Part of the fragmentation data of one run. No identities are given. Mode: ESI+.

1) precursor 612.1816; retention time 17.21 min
612.184[76];
612.173[100];
132.139[6]

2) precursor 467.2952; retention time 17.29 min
467.299[95];
467.290[100];
409.225[21];
183.019[21]

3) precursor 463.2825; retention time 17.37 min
463.282[74];
446.131[100];
446.122[69];
446.116[74];
446.101[26];
430.082[16];
342.017[26];
179.024[21]

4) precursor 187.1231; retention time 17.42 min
187.125[84];
169.971[79];
169.967[100];
145.098[16];
127.960[21];
127.957[21];
127.950[16];
104.995[21];
104.989[21];
88.025[31]

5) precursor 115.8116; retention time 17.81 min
74.098[100];
72.083[7]

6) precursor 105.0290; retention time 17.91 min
105.031[85];
105.025[100];
81.036[5];
77.062[5];
77.042[5];
76.958[5];
62.991[5];
62.982[5]

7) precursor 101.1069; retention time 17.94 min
101.109[67];
101.107[100];
101.104[39];
84.085[5];
83.086[11];
83.003[5];
60.050[5];
59.078[5];
59.074[5];
59.070[28];
59.063[28];
59.054[5];
58.070[5];
55.071[5]

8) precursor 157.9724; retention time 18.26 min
157.970[15];
140.005[10];
98.981[30];
98.977[100];
98.974[45];
98.971[40];
54.989[5]

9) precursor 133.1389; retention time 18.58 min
133.142[100];
133.139[86];
133.135[20];
88.022[10];
87.106[20];
87.099[10];
58.069[4];
55.024[4]

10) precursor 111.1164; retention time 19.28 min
111.116[75];
101.009[25];
83.061[50];
82.998[100];
82.062[25];
81.043[25];
70.075[25];
70.066[25];
70.041[25];
69.069[25];
68.050[25];
67.065[25];
66.999[25]

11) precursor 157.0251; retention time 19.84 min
157.027[100];
115.053[27];
98.978[55];
98.975[45];
97.993[55]

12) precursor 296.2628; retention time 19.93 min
296.263[39];
279.182[49];
279.163[49];
279.158[85];
279.154[90];
279.149[34];
205.086[54];
149.023[100];
149.018[39];
59.065[24]

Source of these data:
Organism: Homo sapiens
Preparation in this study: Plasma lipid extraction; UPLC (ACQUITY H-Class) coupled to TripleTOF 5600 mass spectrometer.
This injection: material: plasma; clinical group: cervical cancer
Project: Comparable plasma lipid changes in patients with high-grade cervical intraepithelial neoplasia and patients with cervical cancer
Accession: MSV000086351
